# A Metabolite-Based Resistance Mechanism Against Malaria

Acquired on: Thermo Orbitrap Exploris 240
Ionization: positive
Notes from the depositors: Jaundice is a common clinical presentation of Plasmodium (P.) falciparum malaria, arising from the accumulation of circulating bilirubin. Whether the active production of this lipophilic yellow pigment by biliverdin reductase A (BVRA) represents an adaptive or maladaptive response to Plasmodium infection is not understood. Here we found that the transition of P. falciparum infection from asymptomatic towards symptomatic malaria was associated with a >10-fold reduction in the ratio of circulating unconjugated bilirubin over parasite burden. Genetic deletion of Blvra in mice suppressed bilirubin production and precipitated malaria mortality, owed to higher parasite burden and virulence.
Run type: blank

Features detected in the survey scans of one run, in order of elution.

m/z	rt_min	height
282.190	9.41	1.1e4
171.112	9.41	1.0e4
179.117	9.43	1.6e4
332.320	9.43	1.1e4
332.879	9.43	1.1e4
258.169	9.43	1.0e4
100.967	9.43	9.6e3
158.963	9.44	1.4e4
389.830	9.44	1.2e4
608.383	9.44	1.1e4
358.206	9.44	1.1e4
334.222	9.44	1.1e4
153.138	9.44	1.0e4
296.258	9.44	1.0e4
378.804	9.44	9.7e3
390.855	9.44	9.6e3
254.881	9.46	1.4e4
332.343	9.46	1.2e4
233.185	9.46	1.2e4
132.065	9.46	1.2e4
350.845	9.47	1.6e4
284.170	9.47	1.0e4
218.919	9.47	9.8e3
367.268	9.50	1.1e4
402.233	9.50	1.1e4
362.870	9.52	1.2e4
129.138	9.52	9.6e3
225.196	9.52	9.5e3
354.284	9.54	1.2e4
137.107	9.54	1.1e4
183.020	9.54	1.0e4
210.089	9.54	9.9e3
359.876	9.54	9.7e3
176.952	9.55	1.3e4
370.279	9.55	1.2e4
378.357	9.57	2.4e4
446.791	9.57	1.1e4
172.067	9.58	2.4e4
171.070	9.58	1.8e4
557.444	9.58	1.2e4
302.195	9.60	1.6e4
325.248	9.60	1.0e4
187.984	9.61	2.4e4
156.113	9.61	1.2e4
227.175	9.61	1.1e4
239.097	9.63	2.0e4
331.118	9.63	1.4e4
168.157	9.63	1.2e4
342.311	9.63	1.1e4
183.168	9.64	1.7e4
144.138	9.66	6.2e4
102.091	9.66	1.9e4
345.231	9.66	1.5e4
571.460	9.66	1.4e4
314.268	9.66	1.0e4
513.418	9.67	1.3e4
158.963	9.67	1.3e4
382.279	9.67	1.2e4
389.257	9.67	1.2e4
346.222	9.67	1.2e4
274.141	9.67	1.2e4
227.127	9.67	1.0e4
240.105	9.69	3.1e4
381.340	9.69	1.4e4
477.204	9.69	1.3e4
293.885	9.69	1.3e4
73.084	9.69	1.3e4
146.117	9.69	1.0e4
297.158	9.70	5.6e4
194.975	9.70	2.6e4
296.023	9.70	2.6e4
317.007	9.70	2.0e4
337.049	9.70	1.4e4
312.194	9.70	1.3e4
352.232	9.70	1.2e4
268.175	9.70	1.2e4
557.444	9.70	1.1e4
351.056	9.70	1.0e4
240.102	9.72	2.5e4
295.025	9.72	2.1e4
299.043	9.72	2.0e4
453.397	9.72	1.5e4
364.010	9.72	1.4e4
524.360	9.72	1.3e4
151.949	9.72	1.2e4
270.191	9.72	1.1e4
336.052	9.72	9.6e3
134.117	9.73	4.2e4
149.952	9.73	1.7e4
332.206	9.73	1.0e4
377.325	9.73	1.0e4
161.165	9.73	9.6e3
243.206	9.75	1.1e4
254.267	9.75	1.0e4
389.250	9.75	9.9e3
185.164	9.76	4.0e4
145.170	9.76	1.8e4
392.373	9.76	1.6e4
658.508	9.76	1.3e4
288.180	9.76	1.2e4
